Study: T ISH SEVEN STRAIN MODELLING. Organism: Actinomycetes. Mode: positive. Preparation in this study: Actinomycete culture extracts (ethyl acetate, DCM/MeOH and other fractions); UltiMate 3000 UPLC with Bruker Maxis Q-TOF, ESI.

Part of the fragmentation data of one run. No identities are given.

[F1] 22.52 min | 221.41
56.81 : 27
62.29 : 27
73.58 : 143
77.90 : 29
82.99 : 65
87.42 : 77
88.00 : 23
90.11 : 26
108.07 : 20
120.14 : 27
122.07 : 23
164.97 : 25
196.61 : 105
196.69 : 322
196.77 : 114
202.00 : 156
202.09 : 512
202.17 : 152
210.55 : 29
221.41 : 1000

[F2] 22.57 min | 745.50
196.61 : 98
196.64 : 84
196.69 : 319
196.74 : 50
196.77 : 88
196.86 : 23
197.68 : 21
198.36 : 22
202.01 : 142
202.06 : 46
202.09 : 547
202.11 : 28
202.17 : 136
221.36 : 38
221.39 : 37
221.41 : 1000
288.71 : 23
294.26 : 20
294.28 : 46
294.33 : 473
294.38 : 40
331.99 : 204
359.06 : 27
360.45 : 42
395.84 : 26
437.32 : 26
452.02 : 26
463.25 : 165
561.51 : 35
562.27 : 49
563.06 : 58
563.46 : 27
592.64 : 29
609.23 : 28
700.47 : 27

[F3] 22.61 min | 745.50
196.61 : 106
196.64 : 80
196.69 : 323
196.74 : 73
196.77 : 103
201.74 : 29
202.01 : 119
202.09 : 580
202.17 : 134
211.48 : 28
221.41 : 1000
269.18 : 26
273.95 : 24
283.87 : 28
294.24 : 40
294.30 : 434
294.36 : 54
325.78 : 24
332.00 : 191
344.10 : 26
360.26 : 34
363.87 : 45
373.42 : 29
419.23 : 31
463.25 : 232
561.51 : 45
562.28 : 29
563.06 : 59
587.34 : 24
620.63 : 21
629.52 : 28
657.44 : 33

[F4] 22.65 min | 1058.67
294.29 : 67
294.32 : 472
312.05 : 38
320.23 : 49
331.99 : 186
360.45 : 37
363.87 : 45
463.25 : 424
481.26 : 173
561.12 : 39
561.49 : 41
563.04 : 67
594.34 : 413
671.47 : 124
707.43 : 723
708.44 : 65
716.49 : 79
721.45 : 49
726.51 : 63
742.51 : 468
750.07 : 37
786.76 : 82
796.48 : 76
809.15 : 51
814.49 : 1000
815.50 : 124
832.50 : 314
858.33 : 61
915.65 : 74
927.57 : 48
945.59 : 694
946.60 : 61
986.69 : 371
987.72 : 35
1000.49 : 42
1030.68 : 137

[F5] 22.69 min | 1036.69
294.29 : 78
294.32 : 461
332.00 : 174
441.27 : 111
442.27 : 76
483.34 : 65
484.34 : 70
554.36 : 67
555.36 : 114
556.36 : 61
579.41 : 69
596.42 : 97
597.43 : 162
598.43 : 60
667.44 : 87
668.44 : 160
669.44 : 133
678.48 : 73
685.45 : 419
686.45 : 1000
687.45 : 673
696.50 : 79
697.50 : 84
775.50 : 61
786.75 : 81
793.51 : 69
794.51 : 65
809.58 : 82
810.58 : 92
878.59 : 89
879.60 : 162
906.60 : 175
907.60 : 296
924.61 : 110
925.61 : 234
1002.67 : 87

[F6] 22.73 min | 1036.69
294.29 : 412
332.00 : 148
441.27 : 126
442.27 : 94
466.33 : 58
483.34 : 86
484.34 : 64
554.35 : 70
555.36 : 91
579.41 : 69
596.43 : 82
597.43 : 147
598.43 : 97
667.44 : 78
668.44 : 161
669.44 : 128
678.48 : 64
685.45 : 451
686.45 : 1000
687.45 : 793
696.50 : 103
697.50 : 78
786.77 : 68
793.51 : 58
794.52 : 68
809.59 : 121
810.59 : 89
878.59 : 80
879.60 : 140
888.58 : 55
889.59 : 99
906.59 : 198
907.60 : 299
924.61 : 150
925.61 : 252
1002.67 : 110

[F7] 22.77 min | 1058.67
294.28 : 36
294.33 : 594
294.38 : 45
294.40 : 35
320.23 : 48
332.00 : 226
360.26 : 35
360.46 : 40
363.87 : 38
463.25 : 423
481.26 : 226
563.06 : 73
594.34 : 428
671.47 : 130
707.43 : 715
708.43 : 53
716.48 : 78
742.51 : 507
754.86 : 36
786.79 : 79
796.49 : 71
809.08 : 53
814.49 : 1000
815.50 : 71
832.50 : 267
858.38 : 60
890.17 : 34
890.96 : 34
915.65 : 86
927.58 : 57
945.58 : 639
946.60 : 56
970.70 : 42
986.69 : 330
1000.54 : 41
1030.68 : 123

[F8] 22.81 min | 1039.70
294.33 : 955
294.38 : 120
331.99 : 447
360.46 : 78
363.87 : 98
442.28 : 91
560.35 : 80
560.75 : 85
561.13 : 68
561.51 : 73
562.29 : 75
563.05 : 122
580.42 : 76
598.43 : 93
668.43 : 91
669.44 : 123
685.45 : 155
686.45 : 622
687.45 : 1000
688.46 : 621
698.51 : 95
786.79 : 167
808.96 : 121
810.57 : 83
811.58 : 107
858.06 : 86
858.44 : 70
880.60 : 166
890.59 : 79
907.60 : 106
908.60 : 285
925.63 : 85
926.61 : 285
996.83 : 76
1001.45 : 92
1003.67 : 110

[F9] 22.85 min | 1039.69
294.27 : 63
294.32 : 1000
294.38 : 77
312.04 : 70
331.99 : 355
357.21 : 64
359.27 : 63
360.25 : 63
363.87 : 93
442.27 : 89
461.55 : 59
561.12 : 69
561.51 : 59
562.28 : 75
562.66 : 71
563.06 : 107
598.43 : 92
669.46 : 134
670.45 : 93
685.45 : 143
686.45 : 482
687.45 : 824
688.46 : 610
786.78 : 177
810.58 : 63
858.22 : 68
858.37 : 104
879.59 : 61
880.61 : 101
890.55 : 109
907.60 : 116
908.60 : 283
916.22 : 66
925.61 : 80
926.61 : 246
1003.69 : 84

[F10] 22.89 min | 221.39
56.82 : 26
59.98 : 21
73.58 : 144
82.99 : 62
87.42 : 71
87.44 : 47
90.09 : 30
111.97 : 31
126.02 : 26
126.66 : 27
196.62 : 93
196.70 : 329
196.78 : 120
202.00 : 153
202.09 : 555
202.17 : 155
215.07 : 25
216.09 : 28
221.39 : 1000

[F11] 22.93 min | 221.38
54.44 : 24
61.88 : 29
69.30 : 27
73.58 : 183
83.00 : 62
87.42 : 63
87.44 : 36
121.14 : 22
130.07 : 24
179.82 : 24
183.46 : 32
196.36 : 26
196.62 : 104
196.70 : 333
196.78 : 111
199.07 : 26
202.09 : 553
202.17 : 119
221.38 : 1000

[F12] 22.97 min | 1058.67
294.28 : 62
294.33 : 1000
294.36 : 91
312.05 : 72
331.99 : 375
359.88 : 59
360.47 : 62
391.27 : 253
463.25 : 413
464.25 : 114
481.26 : 251
562.30 : 102
563.08 : 140
574.48 : 68
594.34 : 354
595.35 : 93
671.46 : 117
707.43 : 666
708.43 : 358
742.51 : 276
743.51 : 325
750.07 : 87
786.76 : 160
809.19 : 86
814.49 : 852
815.49 : 593
832.50 : 210
833.50 : 142
858.32 : 133
890.10 : 70
945.59 : 456
946.59 : 572
961.69 : 78
986.68 : 243
987.69 : 213
1031.66 : 86

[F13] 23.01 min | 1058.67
294.27 : 878
320.23 : 73
331.99 : 356
359.88 : 67
360.28 : 63
363.86 : 65
463.25 : 556
464.26 : 158
481.26 : 245
482.26 : 66
561.15 : 81
563.09 : 112
594.35 : 391
595.35 : 167
671.47 : 138
672.47 : 107
707.43 : 759
708.43 : 421
742.51 : 528
743.51 : 342
786.77 : 145
809.12 : 96
814.49 : 1000
815.50 : 756
832.50 : 241
833.52 : 163
858.13 : 74
858.37 : 97
927.58 : 69
945.59 : 559
946.58 : 613
986.69 : 225
987.69 : 309
1000.58 : 79
1030.66 : 128
1031.68 : 107

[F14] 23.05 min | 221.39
58.79 : 28
62.93 : 24
69.41 : 27
72.97 : 23
73.57 : 99
73.58 : 80
74.16 : 30
83.00 : 54
87.40 : 46
87.42 : 62
87.44 : 38
92.99 : 21
101.10 : 24
120.64 : 26
122.91 : 23
140.48 : 28
183.91 : 25
189.16 : 25
196.00 : 27
196.57 : 40
196.62 : 102
196.65 : 81
196.70 : 355
196.75 : 59
196.78 : 105
196.79 : 33
196.83 : 27
201.93 : 29
202.00 : 152
202.07 : 34
202.09 : 583
202.17 : 156
202.25 : 37
211.17 : 28
221.39 : 1000

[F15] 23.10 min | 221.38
73.57 : 120
83.00 : 66
87.42 : 70
104.86 : 21
108.97 : 30
116.13 : 21
134.31 : 29
183.91 : 46
196.62 : 95
196.70 : 320
196.78 : 103
202.09 : 580
202.94 : 27
221.39 : 1000

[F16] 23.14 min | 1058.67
294.28 : 82
294.33 : 1000
312.05 : 79
331.99 : 367
360.31 : 70
360.51 : 76
392.27 : 92
423.65 : 65
463.25 : 155
464.25 : 92
481.25 : 85
482.27 : 77
562.74 : 73
563.14 : 95
594.34 : 125
595.34 : 94
681.34 : 61
707.43 : 172
708.43 : 278
709.44 : 167
743.51 : 268
744.52 : 134
786.77 : 183
809.15 : 95
814.49 : 118
815.50 : 489
816.49 : 252
833.52 : 108
834.51 : 91
858.37 : 96
858.49 : 59
946.59 : 326
947.59 : 199
987.68 : 172
988.71 : 105
1032.66 : 83

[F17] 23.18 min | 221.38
53.79 : 27
71.14 : 24
73.58 : 140
73.58 : 42
83.00 : 68
83.88 : 22
87.42 : 64
87.45 : 31
90.10 : 25
109.76 : 26
118.93 : 26
125.77 : 29
125.83 : 22
162.22 : 27
183.99 : 27
196.62 : 99
196.65 : 78
196.67 : 43
196.70 : 339
196.75 : 49
196.78 : 105
202.01 : 168
202.09 : 562
202.17 : 156
221.39 : 1000
221.47 : 28

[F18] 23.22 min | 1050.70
294.32 : 1000
312.05 : 64
313.93 : 47
331.98 : 367
360.31 : 93
363.88 : 107
455.28 : 117
480.05 : 58
560.40 : 64
563.15 : 106
568.37 : 62
590.77 : 56
681.45 : 180
699.46 : 958
709.50 : 109
713.18 : 48
786.78 : 163
809.24 : 107
822.59 : 82
858.31 : 58
858.47 : 81
886.28 : 54
889.99 : 61
891.61 : 84
919.61 : 181
922.37 : 63
937.62 : 154
1001.59 : 107
1014.68 : 82

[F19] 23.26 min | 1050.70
294.26 : 45
294.31 : 684
294.36 : 48
312.05 : 63
332.00 : 244
353.55 : 36
359.92 : 43
360.52 : 55
362.93 : 36
455.28 : 127
456.27 : 38
483.34 : 48
488.46 : 37
561.22 : 52
561.61 : 45
563.15 : 70
568.37 : 86
578.42 : 50
596.42 : 87
681.45 : 139
691.50 : 67
699.46 : 1000
709.51 : 66
786.76 : 69
804.37 : 45
804.57 : 47
806.54 : 65
822.59 : 58
858.14 : 81
858.29 : 49
889.35 : 62
891.62 : 93
919.60 : 117
937.62 : 176
1000.69 : 57
1014.69 : 46

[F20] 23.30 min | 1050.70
294.25 : 118
294.30 : 1000
294.37 : 86
312.05 : 71
332.01 : 394
360.52 : 71
363.87 : 110
455.29 : 121
459.86 : 55
483.33 : 65
561.22 : 71
562.38 : 96
563.16 : 116
569.37 : 74
592.65 : 74
596.43 : 69
681.46 : 89
682.46 : 120
699.46 : 583
700.47 : 919
710.51 : 104
786.77 : 137
807.50 : 63
808.34 : 55
823.59 : 75
858.31 : 128
858.48 : 67
889.94 : 65
890.67 : 64
892.62 : 75
918.70 : 60
920.61 : 153
938.63 : 221
998.00 : 62
1000.70 : 84
1001.64 : 80

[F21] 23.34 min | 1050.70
294.30 : 842
312.05 : 72
332.00 : 308
342.20 : 64
360.32 : 65
363.87 : 63
455.28 : 169
483.34 : 63
561.61 : 56
562.38 : 64
562.76 : 62
563.15 : 118
568.37 : 108
596.42 : 91
597.42 : 66
681.45 : 128
682.46 : 109
699.46 : 1000
700.47 : 795
709.51 : 72
710.51 : 75
786.79 : 151
809.18 : 62
822.60 : 63
823.60 : 94
858.32 : 96
858.47 : 64
889.49 : 65
891.62 : 70
892.61 : 99
919.60 : 142
920.61 : 152
937.62 : 153
938.63 : 232
979.71 : 56
1000.69 : 90

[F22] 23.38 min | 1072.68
294.12 : 47
294.27 : 136
294.31 : 1000
312.04 : 87
332.00 : 359
360.69 : 53
363.86 : 82
394.31 : 61
405.28 : 132
434.83 : 53
477.27 : 262
495.28 : 116
560.43 : 57
561.59 : 69
563.13 : 130
608.36 : 251
685.50 : 90
698.23 : 62
721.45 : 607
750.09 : 64
756.53 : 302
786.77 : 170
828.51 : 765
836.53 : 68
846.52 : 200
858.33 : 147
858.49 : 65
959.60 : 470
960.59 : 69
991.86 : 56
1000.71 : 204

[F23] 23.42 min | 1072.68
294.31 : 1000
312.05 : 86
332.01 : 386
360.30 : 77
363.86 : 83
405.28 : 154
428.11 : 50
477.27 : 195
495.28 : 124
555.48 : 47
560.79 : 62
563.11 : 113
563.50 : 57
608.36 : 243
721.45 : 585
731.44 : 53
756.53 : 297
786.77 : 147
809.12 : 73
828.51 : 634
846.52 : 153
858.41 : 156
890.54 : 68
899.86 : 54
959.60 : 429
979.77 : 59
1000.69 : 242
1001.55 : 63
1044.72 : 84
1061.56 : 58

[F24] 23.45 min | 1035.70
275.03 : 66
294.30 : 1000
294.33 : 249
312.05 : 69
332.01 : 400
334.07 : 45
360.28 : 63
360.48 : 73
363.87 : 98
472.64 : 46
478.75 : 46
482.54 : 47
560.41 : 69
561.55 : 57
562.72 : 74
563.11 : 126
574.60 : 54
595.43 : 100
667.44 : 187
685.45 : 654
694.52 : 95
698.08 : 53
786.77 : 182
790.55 : 59
858.37 : 131
889.31 : 75
904.60 : 100
922.61 : 171
998.72 : 69
1000.64 : 163

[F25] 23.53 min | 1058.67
294.29 : 1000
294.33 : 65
312.05 : 108
332.03 : 378
358.95 : 56
360.25 : 86
360.45 : 73
392.27 : 71
463.25 : 147
464.26 : 117
557.07 : 56
562.66 : 59
563.04 : 119
594.34 : 132
595.35 : 169
707.43 : 183
708.43 : 294
709.44 : 127
743.52 : 200
744.51 : 106
786.65 : 59
786.77 : 144
814.50 : 187
815.50 : 483
816.50 : 274
832.49 : 68
833.51 : 105
834.51 : 79
858.38 : 152
888.29 : 58
929.59 : 58
946.59 : 308
947.60 : 318
987.69 : 155
988.70 : 156
1000.50 : 70

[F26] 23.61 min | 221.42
52.84 : 25
68.88 : 23
73.57 : 164
76.01 : 25
78.51 : 25
83.00 : 47
87.42 : 56
90.09 : 33
179.23 : 23
196.61 : 107
196.69 : 323
196.77 : 104
202.09 : 564
211.81 : 24
212.10 : 23
221.42 : 1000

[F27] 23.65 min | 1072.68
294.21 : 97
294.26 : 1000
294.31 : 95
312.05 : 79
332.01 : 394
360.42 : 93
363.86 : 63
391.27 : 206
463.25 : 319
562.22 : 88
563.00 : 117
563.38 : 70
594.35 : 220
595.35 : 70
608.36 : 119
707.43 : 460
708.44 : 223
721.44 : 257
722.45 : 112
730.51 : 71
750.07 : 68
756.52 : 264
757.52 : 143
786.77 : 130
809.21 : 78
828.51 : 633
829.51 : 414
846.51 : 245
847.53 : 121
858.43 : 165
889.62 : 67
959.60 : 457
960.60 : 408
979.68 : 63
1001.71 : 243
1045.71 : 86

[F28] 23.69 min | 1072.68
294.26 : 1000
332.02 : 460
360.23 : 77
363.86 : 72
463.25 : 272
481.26 : 102
495.28 : 142
561.07 : 90
562.23 : 99
563.00 : 143
594.34 : 191
595.35 : 113
608.36 : 166
707.43 : 420
708.43 : 215
721.44 : 240
722.44 : 231
756.52 : 284
757.53 : 226
786.75 : 183
810.69 : 71
811.52 : 75
828.51 : 478
829.51 : 444
846.52 : 229
847.52 : 172
858.07 : 68
858.22 : 124
959.61 : 450
960.60 : 622
998.59 : 78
1000.44 : 78
1000.71 : 80
1001.71 : 213
1044.70 : 71
1045.68 : 101

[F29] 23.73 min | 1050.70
294.15 : 61
294.19 : 135
294.25 : 1000
294.28 : 403
294.32 : 119
319.55 : 56
332.01 : 419
360.42 : 72
363.86 : 109
373.36 : 64
525.42 : 62
562.21 : 70
562.60 : 69
562.99 : 143
611.45 : 68
668.44 : 104
669.45 : 79
685.45 : 291
686.45 : 559
687.46 : 409
699.47 : 123
700.47 : 139
710.51 : 71
783.72 : 68
786.76 : 147
823.59 : 113
858.40 : 155
889.65 : 53
892.85 : 65
920.62 : 151
921.62 : 175
938.64 : 88
939.63 : 144
1000.40 : 68
1016.65 : 128
1045.74 : 65

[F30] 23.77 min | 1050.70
294.18 : 73
294.19 : 79
294.22 : 66
294.25 : 1000
294.33 : 92
312.04 : 69
332.01 : 367
360.22 : 64
363.87 : 71
393.13 : 54
498.36 : 59
560.66 : 59
561.04 : 75
561.45 : 76
562.22 : 74
562.99 : 133
592.66 : 74
630.60 : 56
667.43 : 61
668.44 : 96
669.46 : 78
685.44 : 242
686.45 : 491
687.45 : 384
700.46 : 70
701.48 : 69
786.76 : 181
824.59 : 63
858.48 : 179
858.70 : 54
893.62 : 68
920.59 : 78
921.61 : 140
931.63 : 55
939.62 : 192
979.68 : 61

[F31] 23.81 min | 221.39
63.98 : 25
69.00 : 22
73.57 : 95
83.00 : 47
87.00 : 24
87.42 : 69
90.11 : 26
103.09 : 23
136.84 : 24
154.17 : 24
183.87 : 32
196.61 : 119
196.69 : 333
196.77 : 79
198.16 : 23
202.09 : 567
221.36 : 63
221.40 : 1000
221.44 : 63

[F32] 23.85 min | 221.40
54.68 : 23
73.58 : 123
75.95 : 24
82.55 : 24
83.00 : 57
84.04 : 24
87.42 : 76
88.12 : 25
147.70 : 23
183.80 : 29
196.61 : 100
196.69 : 321
196.77 : 94
202.01 : 122
202.09 : 569
202.17 : 124
202.44 : 39
221.39 : 1000

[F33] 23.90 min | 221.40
60.03 : 27
73.56 : 135
78.31 : 22
83.00 : 68
83.76 : 25
87.40 : 49
87.42 : 60
100.60 : 24
108.30 : 25
111.20 : 28
124.06 : 25
138.03 : 27
183.66 : 20
183.86 : 28
183.87 : 42
196.61 : 105
196.65 : 95
196.69 : 327
196.74 : 57
196.77 : 108
202.00 : 153
202.04 : 28
202.09 : 565
202.14 : 32
202.17 : 141
214.35 : 24
221.39 : 1000

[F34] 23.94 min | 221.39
73.55 : 114
80.30 : 23
82.68 : 25
83.00 : 68
87.42 : 63
117.46 : 25
163.34 : 30
174.06 : 24
183.89 : 31
196.61 : 76
196.69 : 311
196.77 : 103
202.01 : 146
202.09 : 567
221.39 : 1000

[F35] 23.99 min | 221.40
73.56 : 113
79.89 : 19
83.00 : 61
86.02 : 25
87.14 : 25
87.42 : 65
90.09 : 30
144.20 : 27
183.89 : 32
196.61 : 107
196.69 : 306
196.77 : 106
201.41 : 26
202.09 : 570
202.17 : 140
221.40 : 1000

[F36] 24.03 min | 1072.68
294.23 : 1000
306.12 : 64
332.01 : 343
346.07 : 52
360.46 : 76
363.87 : 99
435.54 : 51
472.17 : 51
561.13 : 60
563.06 : 112
625.58 : 49
708.43 : 104
757.52 : 144
758.54 : 105
786.78 : 182
809.17 : 102
829.51 : 212
830.52 : 180
848.53 : 67
858.34 : 109
889.74 : 48
960.59 : 181
961.61 : 176
994.67 : 63
1000.52 : 83

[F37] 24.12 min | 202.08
51.98 : 48
55.35 : 263
62.75 : 43
64.08 : 37
71.89 : 42
73.57 : 211
73.57 : 120
73.58 : 114
73.73 : 41
78.10 : 43
83.00 : 105
87.42 : 111
88.77 : 40
96.92 : 39
102.32 : 46
104.88 : 47
113.52 : 41
114.96 : 43
116.98 : 49
149.53 : 39
166.92 : 40
170.03 : 52
196.60 : 99
196.62 : 184
196.65 : 137
196.70 : 559
196.75 : 129
196.78 : 219
196.79 : 42
202.00 : 214
202.06 : 74
202.09 : 1000
202.17 : 267
202.24 : 44

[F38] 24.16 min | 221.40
73.57 : 164
83.00 : 53
87.42 : 70
98.87 : 25
99.26 : 29
101.41 : 26
140.54 : 28
147.25 : 27
178.90 : 29
193.59 : 26
196.62 : 93
196.70 : 324
196.78 : 120
202.00 : 146
202.09 : 560
202.17 : 163
211.21 : 26
221.40 : 1000

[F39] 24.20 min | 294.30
73.57 : 132
81.27 : 26
83.00 : 58
87.42 : 65
90.11 : 25
104.34 : 26
145.60 : 23
183.27 : 27
183.92 : 27
196.61 : 127
196.69 : 333
196.78 : 91
202.00 : 141
202.09 : 565
202.17 : 127
221.40 : 1000
294.27 : 475

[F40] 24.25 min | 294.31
71.10 : 23
73.56 : 114
83.00 : 50
87.42 : 60
87.44 : 33
115.74 : 27
124.91 : 22
164.27 : 26
183.92 : 33
196.62 : 104
196.70 : 323
196.78 : 94
202.00 : 158
202.09 : 539
202.17 : 156
221.39 : 1000
252.28 : 27
265.76 : 25
294.24 : 378
